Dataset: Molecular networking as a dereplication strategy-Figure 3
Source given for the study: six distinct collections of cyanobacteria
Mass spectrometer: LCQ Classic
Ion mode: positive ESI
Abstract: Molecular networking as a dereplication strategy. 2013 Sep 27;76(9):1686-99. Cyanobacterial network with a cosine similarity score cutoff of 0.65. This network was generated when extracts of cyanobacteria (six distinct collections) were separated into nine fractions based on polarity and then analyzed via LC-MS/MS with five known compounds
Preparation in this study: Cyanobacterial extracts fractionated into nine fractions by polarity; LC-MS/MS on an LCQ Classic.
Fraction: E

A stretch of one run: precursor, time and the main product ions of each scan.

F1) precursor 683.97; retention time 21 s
428.73:100.0
358.47:50.7
381.35:24.9
354.77:19.0
683.67:14.9
342.05:8.0
284.72:7.3
365.06:7.0
382.40:4.6
298.06:4.1

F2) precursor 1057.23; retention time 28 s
998.24:100.0
1057.36:36.1
719.86:13.3
997.25:13.2
778.65:11.7
638.38:6.7
691.77:6.7
1025.15:4.8
527.11:3.5

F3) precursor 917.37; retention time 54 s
551.26:100.0
639.11:85.6
917.68:34.9
853.27:31.2
857.40:29.6
870.39:21.9
552.23:20.6
563.10:19.3
830.64:17.9
899.23:15.9

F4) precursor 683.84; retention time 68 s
428.78:100.0
381.39:55.2
358.32:37.8
354.85:10.3
365.36:5.1
284.68:3.6
224.81:3.3
238.15:3.2
291.61:3.1
294.81:2.6

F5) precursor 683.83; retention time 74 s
428.77:100.0
381.48:33.1
358.57:28.1
365.29:11.2
354.83:5.9
357.89:4.6
291.68:2.2
378.71:2.1
441.61:2.0

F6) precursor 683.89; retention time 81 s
428.77:100.0
381.38:67.1
358.55:43.3
354.82:28.3
382.45:6.6
365.06:6.3
357.90:5.4
307.62:5.3
325.22:5.1
339.03:5.1

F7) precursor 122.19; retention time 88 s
122.05:100.0
101.69:16.4
110.42:12.6
104.91:1.2
99.00:0.7
119.12:0.6

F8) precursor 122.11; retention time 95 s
122.00:100.0
101.67:12.4
110.41:10.5
104.91:4.0
109.42:2.1

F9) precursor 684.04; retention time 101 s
428.77:100.0
358.47:38.9
381.50:37.9
354.78:9.0
325.19:6.3
681.64:4.4
341.78:4.2
684.36:4.0
470.30:3.7
627.93:3.0

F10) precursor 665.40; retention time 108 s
251.04:100.0
242.78:78.4
634.28:33.0
657.17:25.3
283.27:25.1
438.99:24.0
220.71:23.9
647.90:23.1
636.94:19.1
516.54:13.5

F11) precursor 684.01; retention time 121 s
428.74:100.0
358.49:35.7
381.43:31.1
354.86:10.0
325.13:6.6
365.28:4.5
666.37:4.2
342.02:3.4
298.62:3.0
482.27:2.7

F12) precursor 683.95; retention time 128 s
428.79:100.0
381.50:40.0
358.52:38.0
355.02:12.7
380.79:8.2
263.46:5.3
365.46:5.1
357.46:4.2
321.62:3.9
269.09:3.5

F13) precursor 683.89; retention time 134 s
428.81:100.0
381.46:48.4
358.54:46.5
354.88:11.4
357.90:6.2
342.61:5.2
307.62:5.0
365.33:4.9
488.52:4.4
238.22:3.9

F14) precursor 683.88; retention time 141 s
428.76:100.0
358.51:66.6
381.51:23.7
354.85:15.0
376.22:6.2
418.26:4.3
372.64:3.8
460.38:2.9
284.56:2.9
238.58:2.9

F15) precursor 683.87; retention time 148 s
428.74:100.0
358.48:63.3
381.40:29.4
354.81:12.8
342.38:8.7
325.11:3.5
298.51:3.3
372.72:3.1
238.55:2.8
389.42:2.6

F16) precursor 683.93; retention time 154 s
428.77:100.0
358.48:67.0
381.39:27.1
354.87:19.2
382.47:5.5
307.70:4.7
356.11:4.4
342.31:4.0
268.81:3.6
238.61:2.9

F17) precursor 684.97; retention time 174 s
428.77:100.0
358.44:52.5
381.47:26.4
354.88:13.4
429.77:9.7
342.52:4.5
325.10:3.8
372.31:3.3
382.46:3.1
356.24:2.9

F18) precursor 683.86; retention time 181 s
428.76:100.0
358.52:58.8
381.35:36.9
354.76:20.0
365.19:16.1
441.49:6.1
445.40:4.9
428.16:3.4
585.16:2.9
307.55:2.9

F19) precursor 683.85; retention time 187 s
428.80:100.0
358.49:81.3
381.37:24.9
354.89:21.7
342.09:16.2
357.67:11.2
238.45:7.4
365.18:4.7
382.54:4.0
370.77:3.6

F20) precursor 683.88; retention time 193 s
428.77:100.0
381.45:31.9
358.40:23.7
354.83:8.9
446.05:3.6
238.20:3.5
365.45:3.0
284.72:2.7
342.50:2.3
684.03:2.2

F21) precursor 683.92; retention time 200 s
428.79:100.0
381.45:47.2
358.43:35.3
354.68:13.4
357.59:8.9
238.54:8.4
684.32:4.4
488.61:4.0
340.74:3.4
444.59:3.3

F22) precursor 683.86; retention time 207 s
428.79:100.0
358.45:41.5
381.40:23.9
354.84:8.0
342.34:4.4
446.58:4.2
418.37:3.4
365.29:2.9
282.84:2.8
325.36:2.6

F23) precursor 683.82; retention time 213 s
428.83:100.0
358.44:78.9
381.48:49.4
354.73:16.9
325.10:10.6
307.42:9.2
238.70:8.7
364.10:5.2
365.03:4.2
284.50:4.0

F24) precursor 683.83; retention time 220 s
428.84:100.0
358.50:68.6
381.53:65.1
354.89:8.5
284.64:7.4
357.37:5.3
469.52:4.0
380.73:4.0
325.34:3.9
321.34:3.5

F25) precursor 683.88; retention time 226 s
428.74:100.0
358.57:48.6
381.40:34.3
357.73:14.9
364.63:11.2
354.82:9.4
365.35:7.9
338.76:7.2
284.60:6.6
292.01:5.8

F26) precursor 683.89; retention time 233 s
428.72:100.0
358.44:51.9
381.45:25.1
325.00:8.8
382.13:7.2
354.70:5.6
417.96:3.5
235.92:3.4
365.45:3.0
298.53:2.6

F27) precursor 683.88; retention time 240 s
428.77:100.0
358.51:85.8
381.47:22.6
354.81:19.0
341.99:7.9
384.27:6.2
298.59:4.8
365.40:4.7
325.00:4.4
380.41:4.0

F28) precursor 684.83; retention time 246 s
428.75:100.0
358.44:57.1
381.44:27.7
354.83:20.6
429.76:14.0
284.77:6.2
382.59:5.5
359.53:3.7
325.03:3.0
238.63:2.7

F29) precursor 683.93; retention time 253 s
428.81:100.0
358.41:45.4
381.53:24.6
380.83:10.0
325.02:6.3
305.41:4.8
433.09:4.7
354.85:4.2
268.58:3.2
238.74:2.8

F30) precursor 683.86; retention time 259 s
428.80:100.0
358.47:56.6
381.48:29.3
354.79:17.5
342.19:9.1
395.15:8.6
365.07:6.6
269.03:6.5
284.60:6.4
238.70:5.1
